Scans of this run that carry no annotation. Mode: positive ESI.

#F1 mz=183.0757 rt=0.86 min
DOMINANT: m/z 69.0339 85.0286
INTERMEDIATE: m/z 61.0297 71.0488 73.0268 79.0537 81.0319 83.0483 87.0431 91.0599 99.0430 104.1045 107.0502 111.0435

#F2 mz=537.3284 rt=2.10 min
DOMINANT: m/z 233.1535 251.1641 269.1726
INTERMEDIATE: m/z 161.0923 163.0387 164.0420 175.1146 191.1436 205.1529 215.1410 234.1602 252.1729
MINOR: m/z 149.0949 187.1716

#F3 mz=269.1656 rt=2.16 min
DOMINANT: m/z 121.1012 135.0802 147.1178 161.0954 173.0952
INTERMEDIATE: m/z 95.0860 107.0842 119.0854 145.1000 149.0934 173.1323 175.1116 215.1437 233.1551

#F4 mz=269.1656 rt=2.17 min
DOMINANT: m/z 109.0650 121.0999 135.0800 145.1018 161.0961 215.1439 233.1517
INTERMEDIATE: m/z 95.0862 105.0696 107.0863 119.0840 147.1135 173.0952 175.1096

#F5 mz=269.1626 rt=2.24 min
DOMINANT: m/z 109.0641 121.1020 135.0806 145.1033 161.0976 173.0969 215.1453
INTERMEDIATE: m/z 93.0710 107.0862 139.0746 173.1328 175.1143 177.0878 233.1543

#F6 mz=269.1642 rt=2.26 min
DOMINANT: m/z 107.0861 121.1033 135.0804 161.0964 173.0957
INTERMEDIATE: m/z 109.0637 133.1008 145.1011 149.1005 151.0740 173.1309 175.1143 215.1415 233.1555

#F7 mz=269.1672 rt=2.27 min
DOMINANT: m/z 107.0851 121.1012 135.0800 161.0974 173.0953 215.1454
INTERMEDIATE: m/z 105.0686 109.0644 131.0863 139.0746 145.1032 173.1271 175.1084 187.1462

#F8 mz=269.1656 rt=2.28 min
DOMINANT: m/z 161.0955 173.0958
INTERMEDIATE: m/z 107.0873 109.0620 119.0834 121.1021 135.0822 139.0755 145.1024 151.0745 173.1295 175.1137 215.1441 233.1524

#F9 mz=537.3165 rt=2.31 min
DOMINANT: m/z 233.1539 251.1642
INTERMEDIATE: m/z 161.0932 215.1396 234.1565 252.1686 269.1754
MINOR: m/z 121.0994 175.1123 270.1767

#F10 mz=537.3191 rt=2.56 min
DOMINANT: m/z 233.1533 251.1665
INTERMEDIATE: m/z 161.0960 215.1453 234.1594 252.1656 269.1789 270.1799
MINOR: m/z 107.0871 121.0985 165.0841 175.1113 205.1543 207.1447

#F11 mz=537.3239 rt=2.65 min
DOMINANT: m/z 233.1538 251.1621
INTERMEDIATE: m/z 161.0953 215.1429 234.1549 252.1717 269.1786
MINOR: m/z 109.0639 121.1030 165.1100 173.0958 175.1122 216.1546 270.1873

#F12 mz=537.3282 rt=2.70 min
DOMINANT: m/z 233.1535 251.1651 269.1736
INTERMEDIATE: m/z 121.1007 161.0962 215.1384 234.1537 270.1746
MINOR: m/z 162.1768 163.1113 175.1102 234.2250 252.1712 253.1660

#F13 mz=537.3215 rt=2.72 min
DOMINANT: m/z 233.1541 251.1625
INTERMEDIATE: m/z 161.0969 215.1456 234.1558 252.1698 269.1761 354.1333
MINOR: m/z 121.1018 173.1206 175.1119 205.1591 253.1760 270.1803

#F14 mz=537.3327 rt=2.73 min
DOMINANT: m/z 233.1520 251.1634
INTERMEDIATE: m/z 161.0967 215.1391 234.1572 252.1706 269.1751
MINOR: m/z 121.1009 175.1148 205.1527 270.1718

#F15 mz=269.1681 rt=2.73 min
DOMINANT: m/z 107.0878 121.1004 135.0785 161.0959 173.0956
INTERMEDIATE: m/z 69.0697 109.0634 119.0871 131.0840 145.1028 149.0975 175.1126 177.0879 215.1428

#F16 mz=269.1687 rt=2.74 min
DOMINANT: m/z 107.0849 109.0626 121.0998 135.0793 161.0972 173.0963
INTERMEDIATE: m/z 81.0675 95.0830 145.1003 149.0959 173.1292 175.1124 215.1432 233.1502

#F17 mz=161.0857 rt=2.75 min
DOMINANT: m/z 89.0377 117.0330
INTERMEDIATE: m/z 77.0375 79.0541 135.0459
MINOR: m/z 63.0230 65.0443 90.0413 91.0542 95.0495 117.0736 131.0864 145.0530 146.0710

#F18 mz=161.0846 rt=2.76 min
DOMINANT: m/z 89.0394
INTERMEDIATE: m/z 63.0233 77.0380 79.0528 91.0585 107.0465 117.0327 128.0582 135.0440 145.0681 146.0720
MINOR: m/z 93.0665 131.0430 147.0768

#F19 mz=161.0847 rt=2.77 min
DOMINANT: m/z 89.0393 117.0320
INTERMEDIATE: m/z 63.0217 77.0410 79.0575 90.0428 105.0688 107.0486 131.0514 135.0448 145.0697 146.0699

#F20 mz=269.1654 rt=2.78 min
DOMINANT: m/z 95.0868 121.1001 135.0806 145.1008 161.0960 173.1001 233.1514
INTERMEDIATE: m/z 81.0695 107.0859 109.0638 139.0751 149.0951 173.1357 175.1102

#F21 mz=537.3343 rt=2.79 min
DOMINANT: m/z 233.1541 251.1653
INTERMEDIATE: m/z 161.0969 215.1422 234.1561 252.1655 269.1758
MINOR: m/z 121.0984 173.0934 175.1107 233.2800 270.1772

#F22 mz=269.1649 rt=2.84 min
DOMINANT: m/z 121.1027 135.0809 145.1021 161.0980 173.0969 175.1119
INTERMEDIATE: m/z 95.0873 109.0646 139.0755 149.0961 151.0736 177.0919 187.1478 233.1552

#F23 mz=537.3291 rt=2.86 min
DOMINANT: m/z 233.1536 251.1636
INTERMEDIATE: m/z 161.0961 215.1411 234.1593 252.1668 269.1744
MINOR: m/z 121.1012 175.1158 270.1793

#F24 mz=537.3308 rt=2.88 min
DOMINANT: m/z 233.1530 251.1630
INTERMEDIATE: m/z 161.0965 234.1557 252.1690 269.1730
MINOR: m/z 121.1014 175.1137 215.1447 270.1721

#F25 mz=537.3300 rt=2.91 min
DOMINANT: m/z 233.1533 251.1639
INTERMEDIATE: m/z 161.0958 215.1446 234.1573 252.1661 269.1745
MINOR: m/z 121.1009 139.0741 173.0921 270.1752

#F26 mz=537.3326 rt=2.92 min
DOMINANT: m/z 233.1533 251.1635
INTERMEDIATE: m/z 161.0972 234.1547 252.1662 269.1758
MINOR: m/z 121.1033 139.0730 173.0942 215.1475 270.1777

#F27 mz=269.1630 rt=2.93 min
DOMINANT: m/z 95.0860 135.0811 161.0966 173.0954 215.1427
INTERMEDIATE: m/z 107.0856 109.0642 121.0640 121.1011 145.1002 149.0979 175.1100 177.0886 233.1532

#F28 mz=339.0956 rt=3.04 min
DOMINANT: m/z 147.0440
INTERMEDIATE: m/z 119.0471 148.0450 177.0563
MINOR: m/z 165.0546 166.0666

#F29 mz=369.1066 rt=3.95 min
DOMINANT: m/z 177.0552
INTERMEDIATE: m/z 145.0266 178.0621
MINOR: m/z 85.0300 111.0424 117.0316 178.1009 179.0304

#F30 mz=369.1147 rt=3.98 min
DOMINANT: m/z 177.0543
INTERMEDIATE: m/z 145.0281 146.0320 178.0599
MINOR: m/z 117.0322 179.0338

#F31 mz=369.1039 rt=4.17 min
DOMINANT: m/z 177.0547
INTERMEDIATE: m/z 145.0277 178.0592
MINOR: m/z 117.0326 146.0301 179.0614

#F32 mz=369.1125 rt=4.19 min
DOMINANT: m/z 177.0540
INTERMEDIATE: m/z 145.0275 178.0569
MINOR: m/z 117.0339 146.0298

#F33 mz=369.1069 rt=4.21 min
DOMINANT: m/z 177.0550
INTERMEDIATE: m/z 145.0280 178.0586
MINOR: m/z 89.0409 117.0342 146.0318 195.0585

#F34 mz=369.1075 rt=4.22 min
DOMINANT: m/z 177.0554
INTERMEDIATE: m/z 145.0292 178.0579

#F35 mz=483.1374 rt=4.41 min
DOMINANT: m/z 105.0319 163.0391
INTERMEDIATE: m/z 85.0305 97.0331 107.0476 123.0500 127.0407 135.0436 145.0481 153.0576 164.0414 181.0469 285.0674 303.0880

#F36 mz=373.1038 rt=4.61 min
DOMINANT: m/z 105.0322
INTERMEDIATE: m/z 106.0340 123.0419 141.0163 179.0686 180.0743 197.0812
MINOR: m/z 91.0501 178.0954

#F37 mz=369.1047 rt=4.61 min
DOMINANT: m/z 177.0545
INTERMEDIATE: m/z 145.0287 178.0586
MINOR: m/z 117.0344 146.0370

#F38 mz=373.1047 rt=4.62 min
DOMINANT: m/z 105.0336
INTERMEDIATE: m/z 77.0381 85.0260 106.0376 113.0234 141.0171 179.0721 180.0646 197.0827
MINOR: m/z 131.0376 159.0242 176.1353 177.0537

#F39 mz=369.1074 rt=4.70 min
DOMINANT: m/z 177.0548
INTERMEDIATE: m/z 145.0291 178.0578
MINOR: m/z 117.0324 146.0288

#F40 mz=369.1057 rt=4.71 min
DOMINANT: m/z 177.0547
INTERMEDIATE: m/z 145.0288 178.0579
MINOR: m/z 117.0342 149.0596

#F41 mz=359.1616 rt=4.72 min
DOMINANT: m/z 149.0951
INTERMEDIATE: m/z 79.0537 81.0687 93.0696 121.0992 150.1020 167.1076 177.0559
MINOR: m/z 59.0461 149.1725 171.1348

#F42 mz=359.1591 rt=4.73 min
DOMINANT: m/z 81.0701 149.0964
INTERMEDIATE: m/z 79.0547 93.0689 121.1015 150.1023 167.1067
MINOR: m/z 91.0570 93.0348 137.0667 139.1083 157.0511 177.0924 323.1421

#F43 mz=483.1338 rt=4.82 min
DOMINANT: m/z 105.0330 163.0388 181.0504
INTERMEDIATE: m/z 77.0379 79.0526 85.0269 91.0372 97.0225 127.0432 135.0441 145.0559 153.0588 153.1365 303.0974

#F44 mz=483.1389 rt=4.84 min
DOMINANT: m/z 163.0382
INTERMEDIATE: m/z 81.0329 105.0325 135.0428 145.0494 153.0589 164.0444 181.0508 182.0510 285.0747
MINOR: m/z 79.0526 85.0306 107.0479 303.0746

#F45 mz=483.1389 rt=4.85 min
DOMINANT: m/z 105.0344 163.0392 181.0477
INTERMEDIATE: m/z 79.0558 85.0266 99.0459 106.0358 107.0483 135.0433 145.0509 153.0570 164.0427 167.1052 303.0876

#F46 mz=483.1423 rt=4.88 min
DOMINANT: m/z 105.0335 163.0383 181.0487
INTERMEDIATE: m/z 85.0307 91.0362 95.0517 97.0297 107.0494 109.0297 135.0450 145.0494 153.0535 164.0449 285.0783

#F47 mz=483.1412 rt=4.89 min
DOMINANT: m/z 105.0340 163.0386 181.0500
INTERMEDIATE: m/z 85.0285 107.0523 127.0354 135.0439 145.0462 153.0510 164.0437 285.0788
MINOR: m/z 97.0276 128.0375 177.0713

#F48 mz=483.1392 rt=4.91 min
DOMINANT: m/z 105.0331 135.0446 163.0392 181.0487
INTERMEDIATE: m/z 85.0261 87.0441 107.0493 109.0308 127.0395 145.0511 153.0563 164.0402 182.0519 285.0772

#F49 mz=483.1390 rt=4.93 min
DOMINANT: m/z 105.0343 163.0391
INTERMEDIATE: m/z 79.0540 85.0288 97.0262 107.0490 127.0381 135.0444 145.0518 153.0562 164.0411 181.0508 182.0513 285.0744

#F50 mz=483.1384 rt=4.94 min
DOMINANT: m/z 105.0335 163.0394
INTERMEDIATE: m/z 85.0281 97.0270 107.0488 127.0400 135.0446 145.0475 153.0529 164.0432 181.0496 285.0749
MINOR: m/z 123.0443 303.0859

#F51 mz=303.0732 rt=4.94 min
DOMINANT: m/z 105.0337
INTERMEDIATE: m/z 77.0394 79.0517 95.0497 107.0482 135.0459 149.0955 163.0397
MINOR: m/z 91.0539 93.9018 106.0374 121.0315 191.1442

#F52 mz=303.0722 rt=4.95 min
DOMINANT: m/z 105.0343 135.0436
INTERMEDIATE: m/z 77.0379 79.0537 106.0347 107.0483 121.0298 133.1133 149.0638 149.1101 163.0374
MINOR: m/z 87.0042 91.0513 165.0564

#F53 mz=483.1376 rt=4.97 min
DOMINANT: m/z 105.0334 163.0393 181.0489
INTERMEDIATE: m/z 79.0541 85.0278 97.0282 107.0506 135.0450 145.0501 153.0536 164.0453 182.0482 285.0778 303.0804

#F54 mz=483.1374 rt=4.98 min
DOMINANT: m/z 105.0337 163.0392 181.0487
INTERMEDIATE: m/z 85.0281 107.0493 109.0286 127.0392 135.0441 145.0522 153.0506 164.0436 182.0495 285.0799 303.1058

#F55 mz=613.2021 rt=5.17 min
DOMINANT: m/z 71.0486 85.0280 105.0333 129.0535 147.0652 165.0552 287.0873
INTERMEDIATE: m/z 85.0652 106.0370 119.0482 130.0539 183.0650 288.0931 305.1050

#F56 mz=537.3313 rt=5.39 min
DOMINANT: m/z 173.0969 175.1122 177.0546 215.1439 233.1539 251.1639
INTERMEDIATE: m/z 161.0963 174.1024 176.1160 193.1237 216.1455 234.1567 252.1703 269.1755

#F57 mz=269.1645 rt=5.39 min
DOMINANT: m/z 135.0797 145.1000 161.0951 173.0971 175.1098
INTERMEDIATE: m/z 149.0974 155.0833 158.0738 159.0807 160.0885 177.0941 186.1036 187.1104 215.1393

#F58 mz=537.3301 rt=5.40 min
DOMINANT: m/z 173.0954 175.1123 215.1424 233.1533 251.1648
INTERMEDIATE: m/z 161.0953 174.1001 177.0547 177.0882 193.1223 216.1463 234.1579 252.1659 269.1720

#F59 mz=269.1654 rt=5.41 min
DOMINANT: m/z 145.1012 149.0950 161.0976 173.0959 175.1133 177.0888
INTERMEDIATE: m/z 135.0796 146.0724 158.0743 159.0823 160.0887 174.1008 187.1101 215.1426

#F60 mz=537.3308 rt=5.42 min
DOMINANT: m/z 173.0955 175.1110 215.1434 233.1533 251.1643
INTERMEDIATE: m/z 161.0956 174.0987 177.0558 177.0891 193.1214 216.1445 234.1552 252.1677 269.1742

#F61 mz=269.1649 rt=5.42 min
DOMINANT: m/z 149.0980 161.0972 173.0957 175.1111
INTERMEDIATE: m/z 135.0790 145.1004 147.1092 155.0830 158.0730 159.0802 160.0895 177.0925 187.1105 215.1438

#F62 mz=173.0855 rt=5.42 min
DOMINANT: m/z 158.0725
INTERMEDIATE: m/z 91.0555 105.0695 115.0540 119.0845 129.0706 130.0768 142.0804 145.0633 145.1035 155.0873 157.0651 159.0787 160.0854

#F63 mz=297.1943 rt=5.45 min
DOMINANT: m/z 161.1310
INTERMEDIATE: m/z 69.0375 93.0722 105.0695 107.0923 119.0829 145.1000 159.1147 162.1325 173.1293 175.1548 201.1609 219.1842 220.1752

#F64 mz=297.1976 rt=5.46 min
DOMINANT: m/z 161.1328
INTERMEDIATE: m/z 77.0457 93.0707 105.0684 107.0836 119.0858 121.1022 133.1063 159.1204 162.1347 175.1535 201.1642 202.1687 219.1732

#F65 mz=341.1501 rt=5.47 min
DOMINANT: m/z 111.0434 121.1024 139.0390 149.0963 167.1057
INTERMEDIATE: m/z 67.0536 81.0674 83.0494 93.0679 95.0824 125.0617 145.0278 157.0451 177.0549

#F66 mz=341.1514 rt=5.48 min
DOMINANT: m/z 111.0438 121.1037 139.0394
INTERMEDIATE: m/z 67.0536 81.0691 93.0319 93.0703 125.0590 139.1074 145.0284 149.0952 157.0459 167.1067 177.0558

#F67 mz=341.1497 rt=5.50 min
DOMINANT: m/z 111.0439 121.1005 139.0392 149.0964 167.1057
INTERMEDIATE: m/z 67.0541 79.0534 81.0690 83.0477 93.0337 93.0699 95.0863 125.0560 177.0579

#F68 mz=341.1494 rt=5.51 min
DOMINANT: m/z 111.0442 121.1005 139.0391 149.0948 167.1081 177.0513
INTERMEDIATE: m/z 67.0534 79.0519 81.0705 83.0482 93.0699 95.0900 125.0589 157.0493

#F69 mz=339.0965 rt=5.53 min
DOMINANT: m/z 111.0441 121.1015 139.0402 177.0541
INTERMEDIATE: m/z 67.0534 81.0715 83.0467 93.0693 95.0509 125.0592 145.0296 149.0974 157.0517 167.1068

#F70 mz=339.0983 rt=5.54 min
DOMINANT: m/z 111.0449 121.1007 139.0399 167.1067 177.0567
INTERMEDIATE: m/z 67.0542 81.0692 83.0528 93.0699 95.0852 125.0629 145.0295 149.0977 178.0563

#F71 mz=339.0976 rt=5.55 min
DOMINANT: m/z 111.0436 121.1011 139.0396 145.0280 167.1062 177.0553
INTERMEDIATE: m/z 67.0529 81.0697 83.0527 93.0724 125.0607 149.0976 157.0482 178.0563

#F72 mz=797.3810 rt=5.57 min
DOMINANT: m/z 149.0956 167.1051 311.1496 329.1584
INTERMEDIATE: m/z 183.0652 293.1303 293.1869 309.1227 312.1496 493.2041 511.2000
MINOR: m/z 147.0800 168.1127 313.1490

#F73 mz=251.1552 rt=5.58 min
DOMINANT: m/z 145.1017 149.0963 159.0809 160.0851 161.0963 173.0964 175.1122
INTERMEDIATE: m/z 93.0706 135.0816 155.0854 158.0735 174.1008 177.0909 215.1417

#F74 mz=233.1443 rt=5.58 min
DOMINANT: m/z 135.0805 145.1019 158.0735 173.0958
INTERMEDIATE: m/z 119.0849 136.0840 149.0959 159.0802 160.0886 161.0950 172.0887 174.1012 177.0910 200.1180

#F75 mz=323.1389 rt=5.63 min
DOMINANT: m/z 163.0369
INTERMEDIATE: m/z 67.0534 81.0672 93.0336 97.0282 109.0643 111.0418 121.1014 135.0409 139.0378 139.1142 145.0316 149.0975
MINOR: m/z 150.1071

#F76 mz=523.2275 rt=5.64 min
DOMINANT: m/z 149.0966 167.1072 311.1473
INTERMEDIATE: m/z 81.0688 85.0291 121.1034 145.0479 150.0967 161.0923 168.1132 177.0589 329.1591 329.2449 330.1705

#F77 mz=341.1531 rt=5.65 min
DOMINANT: m/z 111.0443 121.1013 139.0396 167.1065
INTERMEDIATE: m/z 67.0547 81.0702 83.0491 93.0331 93.0700 95.0487 125.0607 139.1102 140.0403 149.0956

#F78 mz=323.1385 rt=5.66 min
DOMINANT: m/z 163.0378
INTERMEDIATE: m/z 67.0530 83.0477 95.0528 111.0441 121.1050 135.0404 139.0398 145.0296 149.0923 149.1187 157.0609 164.0412 185.0576

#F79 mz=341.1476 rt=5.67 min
DOMINANT: m/z 111.0432 121.1008 139.0391 149.0952 167.1073
INTERMEDIATE: m/z 67.0551 79.0544 81.0703 83.0484 93.0318 93.0701 95.0852 125.0600 157.0493

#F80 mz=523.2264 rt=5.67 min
DOMINANT: m/z 149.0989 167.1077 311.1498 329.1569
INTERMEDIATE: m/z 81.0693 111.0360 127.0373 150.0970 168.1147 177.0570 219.1738 293.1388 312.1549 330.1634

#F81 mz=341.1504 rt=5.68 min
DOMINANT: m/z 111.0440 121.1015 139.0388 167.1054
INTERMEDIATE: m/z 67.0542 81.0692 83.0472 93.0337 93.0697 95.0492 95.0845 125.0611 149.0952 157.0494

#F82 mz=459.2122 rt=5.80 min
DOMINANT: m/z 149.0959
INTERMEDIATE: m/z 111.0427 121.0992 127.0393 150.0985 167.1082 293.1358 311.1510 312.1469
MINOR: m/z 93.0687 97.0287 101.0589 105.0324 177.0560

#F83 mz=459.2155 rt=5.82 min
DOMINANT: m/z 149.0972
INTERMEDIATE: m/z 93.0689 121.1001 150.1002 167.1052 293.1376 311.1508 312.1508
MINOR: m/z 85.0274 113.0597 145.0509 177.0558 311.2138 442.3685

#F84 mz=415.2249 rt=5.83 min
DOMINANT: m/z 133.1020 135.0823 161.0969 217.1589 235.1690
INTERMEDIATE: m/z 69.0690 83.0476 85.0265 119.0866 147.0794 175.1462 177.1269 218.1595 236.1744

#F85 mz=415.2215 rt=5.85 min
DOMINANT: m/z 133.1017 135.0807 161.0956 217.1592 235.1684
INTERMEDIATE: m/z 85.0297 107.0862 109.0656 119.0860 147.0824 175.1459 177.1284 199.1482 218.1630

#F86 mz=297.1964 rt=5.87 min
DOMINANT: m/z 159.1172 201.1639 219.1748
INTERMEDIATE: m/z 93.0706 95.0852 105.0670 107.0858 119.0837 121.1018 135.1174 145.1032 147.1141 161.1304 175.1457

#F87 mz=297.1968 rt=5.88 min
DOMINANT: m/z 107.0850 147.1182 159.1177 161.1309 201.1637 219.1730
INTERMEDIATE: m/z 85.0620 119.0888 121.1048 133.1087 145.1025 147.0469 160.1188 175.1477

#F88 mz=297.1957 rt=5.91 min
DOMINANT: m/z 159.1174 201.1630 219.1731
INTERMEDIATE: m/z 85.0633 93.0701 95.0846 107.0851 119.0853 121.1003 145.1027 147.1227 161.1326 175.1478 220.1819

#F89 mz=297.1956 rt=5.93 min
DOMINANT: m/z 107.0857 147.1176 159.1169 161.1335 201.1634 219.1731
INTERMEDIATE: m/z 85.0645 93.0697 95.0853 105.0697 119.0862 121.1028 145.1022 177.1624

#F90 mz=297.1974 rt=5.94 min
DOMINANT: m/z 145.1033 147.1174 159.1156 161.1326 201.1639 219.1728
INTERMEDIATE: m/z 85.0655 105.0718 107.0845 119.0877 121.1009 131.0839 135.1166 175.1503

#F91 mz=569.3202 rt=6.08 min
DOMINANT: m/z 215.1412 233.1527 251.1632
INTERMEDIATE: m/z 121.0972 161.0975 173.0961 175.1130 177.0538 177.0835 195.0670 216.1495 252.1653 267.1584 285.1662

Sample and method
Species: Eremophila scoparia
Instrument: micrOTOF-Q II
Preparation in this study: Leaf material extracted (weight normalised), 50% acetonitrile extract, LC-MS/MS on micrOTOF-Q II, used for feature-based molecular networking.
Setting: eremean
Material: leaf extract
Phylogenetic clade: h3
Project: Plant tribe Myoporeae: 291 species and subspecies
